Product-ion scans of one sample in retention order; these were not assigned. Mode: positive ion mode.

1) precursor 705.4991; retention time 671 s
Abundant (20-100%)	304.1556	322.1672	434.2900	453.2169	454.2178	579.3549	580.3633	703.5167	705.4995
Less abundant (5-20%)	189.0914	190.1151	191.1232	245.1151	276.1525	281.1403	286.1432	323.1877	327.0793	350.1640	351.1646	378.1969	439.1987	462.2809	463.2873	546.4066	565.3245	581.3608	647.4598

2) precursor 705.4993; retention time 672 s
Abundant (20-100%)	286.1432	304.1570	322.1633	327.0773	350.1604	434.2848	453.2171	454.2209	462.2838	579.3590	580.3624	705.5092
Less abundant (5-20%)	190.1228	240.1420	245.1158	255.1013	305.1612	323.1736	416.2802	435.2877	463.2886	546.4095	547.4175	566.3531	581.3701	591.3908	592.4166	703.5107

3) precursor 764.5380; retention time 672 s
Abundant (20-100%)	283.0568	299.0649	300.0575	343.0121	361.0206	453.2185	579.3584	580.3719	705.4985	706.4960
Less abundant (5-20%)	233.1924	281.0553	282.0535	301.0678	305.0922	327.0833	357.0682	360.0286	416.0440	417.0345	418.0338	419.0318	429.0941	434.2910	454.2139	476.0263	581.3539	707.5092

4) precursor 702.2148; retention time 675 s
Abundant (20-100%)	286.1411	304.1519	322.1633	327.0751	350.1555	434.2912	453.2162	462.2738	579.3577	580.3601
Less abundant (5-20%)	190.1264	217.1239	245.1165	246.1201	263.1581	276.1578	283.0411	287.1590	305.1546	323.1705	356.0624	357.0910	388.2809	435.2945	454.2213	463.2912	548.4146	592.4158

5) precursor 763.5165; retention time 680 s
Abundant (20-100%)	579.3505	580.3640	607.3802	664.3064	705.4949	706.4962
Less abundant (5-20%)	305.0909	326.9675	361.0293	423.3244	453.2362	461.2642	495.2623	496.2806	551.3322	552.3330	608.2451	661.4540	663.4384	663.4743	664.3703	665.3027	707.4973	719.3671	727.4873	738.4722	760.3367	760.6364

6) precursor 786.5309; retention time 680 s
Abundant (20-100%)	495.2631	551.3275	552.3347	607.3903	608.3900	664.4498
Less abundant (5-20%)	317.1947	482.4045	496.2657	497.2641	553.3400	554.0156	609.3880	610.4233	663.4451	665.4694	705.5067	728.4828	729.4990
Low abundance (0-5%)	419.1939	575.4949	580.3643	666.2986	697.6677	722.3765	727.5038

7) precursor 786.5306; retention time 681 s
Abundant (20-100%)	495.2616	551.3251	552.3276	607.3884	608.4088	663.4473	664.4620
Less abundant (5-20%)	240.1072	269.0807	339.1844	340.1740	421.0427	496.2688	553.3309	575.5101	603.2899	609.3728	609.4211	610.2847	662.4606	665.4520	699.3037	719.3990	738.6873
Low abundance (0-5%)	383.1307	611.4027	663.3090	666.3052

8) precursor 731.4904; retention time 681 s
Abundant (20-100%)	495.2687	551.3315	607.3797	686.4312	687.4448	727.4849	728.4837	729.4857
Less abundant (5-20%)	334.1770	387.2349	403.2477	439.1974	552.3249	553.3248	647.4309	648.4663	663.4524	664.2917	675.3707	685.4354	688.4414	720.3888	722.3796	728.5513	729.6937	731.4836
Low abundance (0-5%)	565.1960	592.3510

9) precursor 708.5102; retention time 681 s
Abundant (20-100%)	453.2160	495.2599	496.2700	551.3264	552.3339	579.3568	607.3834	608.3895	705.5038	706.4942
Less abundant (5-20%)	225.0473	288.0048	304.1572	328.0759	356.0739	384.1602	439.1957	454.2248	467.2319	496.8115	503.3470	535.3744	580.3597	581.3573	609.3894	663.4495	664.4550	675.2968

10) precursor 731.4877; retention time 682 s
Abundant (20-100%)	495.2679	551.3237	552.3416	686.4417	687.4429	727.4788	728.4850	729.4785
Less abundant (5-20%)	333.1431	387.3592	496.2640	496.3261	497.2802	553.2612	607.3942	609.3784	646.3705	647.4279	648.4245	663.4599	685.4445	688.4434	691.4191	691.9050	692.2383	720.3802	721.3970	722.3975

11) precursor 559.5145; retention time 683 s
Abundant (20-100%)	559.5132
Low abundance (0-5%)	239.1755	262.1193	343.0164	461.2650	462.4565	468.4173	545.3235

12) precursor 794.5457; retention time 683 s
Abundant (20-100%)	495.2584	496.2651	551.3281	552.3300	607.3907	608.3908	663.4559
Less abundant (5-20%)	423.4159	439.2005	497.2733	607.4397	609.3960	609.4432	629.5537	644.2025	663.2742	664.4431	665.4518	722.3492	734.5547	755.3559	755.5941	757.3502	773.3796	792.5698
Low abundance (0-5%)	642.5195	664.6973

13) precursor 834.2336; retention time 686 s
Abundant (20-100%)	221.0847	223.0755	225.0479	239.0942	241.0905	281.0508	287.0056	299.0621	301.0625	355.0655	356.0695	357.0645	358.0764	359.0320	415.0347	417.0312	419.0015
Less abundant (5-20%)	286.0080	295.1112	341.0264	373.0786	429.0987	490.0505	491.0720	579.3494	601.5197	704.4844	706.4931

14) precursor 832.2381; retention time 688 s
Abundant (20-100%)	221.0850	225.0431	239.0968	281.0507	299.0656	300.0585	355.0684	356.0699	357.0617	359.0303	373.0791	415.0385
Less abundant (5-20%)	240.0962	283.0445	285.0096	341.0150	342.0246	343.0124	355.1418	360.0331	361.0206	375.0756	401.9813	416.0341	429.0822	489.0468	491.0545	829.6134

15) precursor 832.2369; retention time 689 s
Abundant (20-100%)	239.0948	299.0596	355.0681	356.0696	415.0372
Less abundant (5-20%)	223.0788	225.0403	281.0490	285.0081	300.0540	357.0652	358.0665	359.0277	361.0191	373.0840	374.0817	416.0341	418.9908	429.0942	474.9995	705.4931
Low abundance (0-5%)	241.0963	295.1023	301.0645	419.9948	434.0429	489.0583	579.3571

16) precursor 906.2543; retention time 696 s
Abundant (20-100%)	225.0441	239.0934	240.0941	299.0595	355.0689	356.0682	359.0267	360.0244	429.0864	430.0867
Less abundant (5-20%)	207.0350	221.0860	223.0631	226.0415	241.0965	281.0533	295.1049	301.0541	341.0187	342.0178	357.0656	361.0215	373.0710	416.0361	418.9861	431.0846	489.0490	576.4929

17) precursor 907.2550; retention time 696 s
Abundant (20-100%)	221.0836	225.0426	239.0926	299.0624	355.0696	356.0726	357.0635	359.0297	429.0892	430.0880	431.0825
Less abundant (5-20%)	240.0968	281.0474	282.0456	295.1081	300.0601	301.0588	313.1095	341.0164	342.0177	358.0664	360.0217	361.0280	373.0776	400.9850	415.0429	489.0701	504.1060

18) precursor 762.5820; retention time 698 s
Abundant (20-100%)	327.0742	492.3341	579.3614	580.3629	705.4981	706.5067	762.5898
Less abundant (5-20%)	227.0671	251.0374	256.0750	276.0497	340.1941	340.8766	382.2356	448.3452	453.2155	453.2507	461.9463	476.3338	496.3438	554.3832	604.4667	607.4987	608.3895	641.2394	660.4979	707.5134	760.5986

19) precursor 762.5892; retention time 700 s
Abundant (20-100%)	453.2177	579.3574	580.3631	606.4580	705.4960	706.4984	762.5875
Less abundant (5-20%)	222.0800	252.0485	260.1312	297.0871	311.2925	357.0638	362.1946	380.2058	448.3416	545.3709	549.4185	571.5468	581.3714	594.3691	650.4610	665.4705	666.3945	706.6627	719.5100
Low abundance (0-5%)	716.9136

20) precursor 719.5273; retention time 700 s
Abundant (20-100%)	453.2202	579.3595	705.4988	706.5092
Less abundant (5-20%)	327.0736	580.3712
Low abundance (0-5%)	195.0011	226.1529	229.1383	237.0867	291.1249	357.1242	406.3287	454.2311	455.2241	467.2401	516.3423	523.4977	564.3817	581.3581	593.3887	607.4303	698.8627	705.3524	705.6667	707.4916	707.9453	709.5735

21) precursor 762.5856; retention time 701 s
Abundant (20-100%)	453.2265	579.3668	580.3595	705.4991	762.5884
Less abundant (5-20%)	309.2684	327.0861	416.9965	453.9025	475.3922	494.3458	495.3573	499.4013	520.3162	538.3282	565.3243	581.3806	604.4222	608.4395	650.4670	651.4524	651.5476	661.5451	705.5785	706.4774	707.4996	719.5446	759.6250

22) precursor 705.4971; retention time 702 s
Abundant (20-100%)	327.0741	453.2170	454.2202	579.3579	705.4969
Less abundant (5-20%)	297.2869	330.4035	359.0283	369.2612	371.2312	375.0928	377.1806	455.2273	504.3357	579.4315	580.2607	580.3608	580.8735	581.3672	621.9399	660.5291	702.5822
Low abundance (0-5%)	355.0749	391.1950	620.5604	703.4308

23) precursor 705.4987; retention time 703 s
Abundant (20-100%)	327.0772	453.2152	579.3627	580.3584	705.4938
Less abundant (5-20%)	227.0196	251.0407	299.0597	324.9827	355.0715	356.0723	357.0631	374.0774	441.0493	453.2614	454.2242	581.3980	685.4435	702.7233	703.3067	703.5235
Low abundance (0-5%)	581.3594

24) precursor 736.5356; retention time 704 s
Abundant (20-100%)	593.3752	594.3799	719.5184	720.5206
Less abundant (5-20%)	324.2825	327.0746	377.1919	579.3545	581.3622	591.3625	598.5900	607.4175	721.5339	733.9713	734.2623
Low abundance (0-5%)	327.2333	453.2197	455.2215	580.3618	694.1931	734.7602

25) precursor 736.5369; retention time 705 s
Abundant (20-100%)	593.3759	719.5107	720.5156
Less abundant (5-20%)	371.1202	440.2282	453.2168	454.2152	468.2518	579.3541	580.3601	594.3652	718.4902	718.5350	721.5129	722.5248
Low abundance (0-5%)	358.1998	363.3547	435.2683	455.2285	467.2606	481.3729	526.4452	583.1639	591.3496	594.3188	717.4960	721.1941	721.4564

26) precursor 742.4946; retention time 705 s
Abundant (20-100%)	255.2023	742.4929
Less abundant (5-20%)	307.1772	313.1956	371.1405	429.2994	448.3177	488.3182	497.2076	505.4621	595.3711	639.9704	715.5398	728.6931	731.4891	739.4885	739.9641	740.6122

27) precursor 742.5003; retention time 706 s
Abundant (20-100%)	295.2224	335.1781	431.3228	435.3076	722.5074	742.5022
Less abundant (5-20%)	217.1703	395.1376	402.2573	563.5052	582.3760	721.5181	722.5405	726.1449	738.0906	739.3942	740.4403

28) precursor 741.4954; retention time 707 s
Abundant (20-100%)	741.4966
Less abundant (5-20%)	328.0773	337.1627	342.2708	593.3806	715.9683	721.5289
Low abundance (0-5%)	257.2258	279.1264	400.2587	426.8583	468.2423	566.9228	580.3711	595.3884	616.3204	677.3954	694.0137	708.5551	718.9868	720.5065	727.4828	738.5209	739.4756

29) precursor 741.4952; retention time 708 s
Abundant (20-100%)	741.4964
Less abundant (5-20%)	242.1363	257.1371	287.1621	325.3078	395.2744	523.4640	579.3089	579.3563	594.3859	595.3721	612.4133	626.4984	720.5917	721.5329
Low abundance (0-5%)	257.1579	467.2364	504.3102	573.3391	578.4831	580.5040	683.5516	720.5150	722.4943	722.5314	723.4756

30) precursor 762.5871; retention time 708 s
Abundant (20-100%)	579.3587	650.4609	762.5868
Less abundant (5-20%)	195.0014	252.1208	262.1461	285.0217	305.1040	309.2812	320.1866	332.2120	352.1385	362.1937	365.1939	372.2571	438.2792	447.2837	461.0020	474.3082	538.3375	579.4655	604.4771	607.4628	651.4778	652.4697	705.4993	707.4949	721.5170

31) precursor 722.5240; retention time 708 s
Abundant (20-100%)	327.0763	453.2181	579.3589	580.3625	705.4988	706.5121
Less abundant (5-20%)	255.0976	329.0788	391.3326	454.2111	563.3646	581.3566	593.3689	594.3727	625.5226	680.4812	685.4265	707.5012	708.5079	719.5001	720.5299
Low abundance (0-5%)	328.0831	459.3085	503.3248	533.5466	547.2864	582.3546	621.4534

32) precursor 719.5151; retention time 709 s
Abundant (20-100%)	195.0031	327.0773	453.2180	454.2299	579.3582	580.3599	593.3719	705.4979	706.5077	719.5144
Less abundant (5-20%)	247.1450	284.2676	328.0962	355.0619	356.0734	401.2758	466.9847	467.2370	523.4981	524.4731	545.4844	569.4342	579.4315	594.3918	595.3658	598.3789	603.5206	708.3364

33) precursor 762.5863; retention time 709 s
Abundant (20-100%)	650.4611	762.5822
Less abundant (5-20%)	179.0704	301.0520	307.1400	316.1937	318.2039	372.2497	436.2729	454.2191	492.3551	494.3486	538.3625	539.3256	550.4058	579.3570	580.3578	594.3700	606.5372	635.4958	651.4641	652.4562	705.4742	706.5032	720.5172	759.5885	759.6938	760.5905

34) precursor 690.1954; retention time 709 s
Abundant (20-100%)	226.0439	240.0935	241.0905	281.0493	285.0120	301.0617	341.0130	342.0165	343.0157	344.0187	345.0019	355.0691	356.0696	357.0681	358.0702	359.0233	360.0298	361.0222	362.0253	363.0264	431.0906	686.4256
Less abundant (5-20%)	221.0852	287.0044	299.0639	376.0717	420.9910	555.0006

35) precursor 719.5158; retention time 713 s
Abundant (20-100%)	195.0043	327.0806	453.2174	454.2206	579.3540	580.3693	593.3799	594.3865	705.5006	706.5057	719.5134
Less abundant (5-20%)	251.0399	279.1814	320.1868	359.2830	453.2566	455.2214	467.2306	468.2474	496.2762	519.3198	523.4605	581.3676	593.4874	595.3823	664.4493	706.6409	716.5020

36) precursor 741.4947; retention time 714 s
Abundant (20-100%)	741.4938
Less abundant (5-20%)	720.5164	721.5280
Low abundance (0-5%)	238.0717	251.0388	252.0533	269.2349	308.1974	335.1769	453.2058	455.7627	497.0167	580.3530	581.3488	582.3749	594.3667	595.3911	651.5308	655.3743	695.9941	699.5262	720.5635	722.5150	725.5234	738.6996	739.4436	739.5738	739.6572

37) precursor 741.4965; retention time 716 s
Abundant (20-100%)	741.4981
Less abundant (5-20%)	720.5164
Low abundance (0-5%)	198.9756	251.0479	305.1664	328.0770	334.2827	353.2134	468.2354	568.9391	579.3474	580.3516	581.3441	594.4173	595.4121	697.7469	719.3964	721.5175	722.5326	722.6279	738.1823	738.4465	739.4484	739.6941

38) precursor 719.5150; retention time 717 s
Abundant (20-100%)	453.2154	579.3494	580.3594	593.3771	719.5191
Less abundant (5-20%)	177.9983	195.0137	327.0808	454.2259	456.2146	457.7957	467.2337	495.0068	504.3289	521.3845	545.4465	567.4164	578.5496	579.2915	581.3574	594.3811	595.3666	596.3880	696.0654	705.4969	706.5106	717.5778	717.6617

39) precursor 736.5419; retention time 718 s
Abundant (20-100%)	593.3824	719.5151	720.5237
Less abundant (5-20%)	239.0641	327.0729	453.2081	467.2257	579.3586	580.3608	594.3761	595.3760	721.5261
Low abundance (0-5%)	410.9806	425.0119	453.9997	454.2355	455.7619	462.3190	469.2377	572.4307	581.3611	607.3671	648.3966	691.1309	697.2715	705.0150	721.7352	728.8337

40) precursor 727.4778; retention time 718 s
Abundant (20-100%)	727.4749
Less abundant (5-20%)	207.1528	256.1675	266.0489	393.2458	419.2147	471.0106	537.4788	538.9919	545.5179	557.2170	560.2412	607.3896	629.5654	663.4305	686.4380	690.5171	725.4122	725.7789
Low abundance (0-5%)	669.6079

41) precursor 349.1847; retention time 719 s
Abundant (20-100%)	349.1830
Less abundant (5-20%)	274.1714	347.1801

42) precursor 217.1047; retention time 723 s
Abundant (20-100%)	217.1044
Less abundant (5-20%)	171.0863	173.0700	175.0917	176.1176	181.0764	198.1456	199.0832	200.1203	215.0928

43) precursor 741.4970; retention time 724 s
Abundant (20-100%)	741.4963
Less abundant (5-20%)	198.9755	739.4419
Low abundance (0-5%)	217.0006	221.0413	239.0565	240.0631	244.1056	257.0676	287.1936	299.2518	307.1851	307.2155	343.2605	409.7809	413.1183	423.1906	475.2400	497.2277	551.5306	580.3580	594.3742	596.3926	633.4363	720.5157	721.5116	722.5327	739.6372

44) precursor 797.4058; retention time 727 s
Abundant (20-100%)	739.4483	740.4525	795.5142
Less abundant (5-20%)	198.9758	344.8660	433.1190	443.2643	529.2035	537.4984	550.0848	564.7299	714.3994	741.4506	742.4622	778.2170	793.5005	794.6658	794.9382
Low abundance (0-5%)	195.0076	218.9300	310.9272	386.8494	428.8945	473.2711	481.7468	625.3965	667.3328	698.5309

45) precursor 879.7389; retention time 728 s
Abundant (20-100%)	879.7371
Less abundant (5-20%)	198.9736	200.9529	226.9467	280.9079	336.9212	410.8567	472.9067	478.7771	597.4782	597.5203	598.4833	599.5097	739.4440	740.4424	741.4403	742.4437	793.3278	876.5548
Low abundance (0-5%)	216.9184	444.8557	578.5106	600.4938	602.5139	649.4111	684.8389	835.3896	836.3660

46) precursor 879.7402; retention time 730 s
Abundant (20-100%)	879.7392
Less abundant (5-20%)	200.9550	321.8564	340.8348	522.7387	575.5032	577.5334	578.5285	579.5305	597.5012	599.4968	601.5040	602.5200	623.4966	624.4919	740.4472	816.0208
Low abundance (0-5%)	226.9529	250.8670	444.2741	456.2587	475.7316	504.1578	523.4705	678.7031	684.9633	743.4446	877.7319

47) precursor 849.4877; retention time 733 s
Abundant (20-100%)	299.2598	807.9981
Less abundant (5-20%)	238.0206	301.2729	349.9290	376.7433	432.8633	435.4159	541.4172	551.5058	587.1541	602.9579	615.9689	628.2062	629.3359	635.2181	655.6234	670.8250	687.4354	694.1306	702.2901	703.5484	726.9777	742.1085	792.5136	792.9125	808.9960	846.3531

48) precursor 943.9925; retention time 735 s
Abundant (20-100%)	943.9880
Less abundant (5-20%)	216.9528	230.8873	232.9254	308.9410	349.8313	395.2078	396.1170	431.0709	479.4059	582.6667	593.2103	603.5287	639.5882	674.9960	681.6494	682.6263	682.7914	701.9647	718.5950	734.8120	767.6812	807.4683	808.7775	816.5220	837.9323	857.9731	922.4376

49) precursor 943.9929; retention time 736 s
Abundant (20-100%)	943.9944
Less abundant (5-20%)	183.1474	199.0293	212.9680	305.8939	316.0533	338.2101	423.2830	472.8587	575.5040	592.5503	600.6902	614.3045	618.7750	659.2767	665.0337	684.6431	694.6896	709.9420	747.0330	749.4417	763.5897	764.4730	797.3010	832.6194	838.9933	877.1197	931.5001

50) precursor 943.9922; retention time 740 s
Abundant (20-100%)	943.9979
Less abundant (5-20%)	193.9471	207.9771	208.8413	230.8839	266.9011	270.9042	281.9798	308.8488	322.8589	325.1078	328.9271	386.0103	425.7882	466.7614	477.8651	670.7125	722.5844	733.6348	746.5135	759.5496	773.6613	778.6348	787.6418	830.4401	842.5802	875.1322	922.0319

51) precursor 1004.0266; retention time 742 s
Abundant (20-100%)	943.9916
Less abundant (5-20%)	266.8744	278.8290	278.9032	308.9451	317.9690	318.9752	364.9987	374.7661	458.8562	491.8002	516.7544	608.5595	640.7147	641.2161	711.5790	714.0974	716.1959	795.0646	836.5415	837.6428	914.0914	922.0022	944.2678	944.9880
Low abundance (0-5%)	640.7780	854.4182	906.6086

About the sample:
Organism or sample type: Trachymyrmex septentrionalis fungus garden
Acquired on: maXis
Sample: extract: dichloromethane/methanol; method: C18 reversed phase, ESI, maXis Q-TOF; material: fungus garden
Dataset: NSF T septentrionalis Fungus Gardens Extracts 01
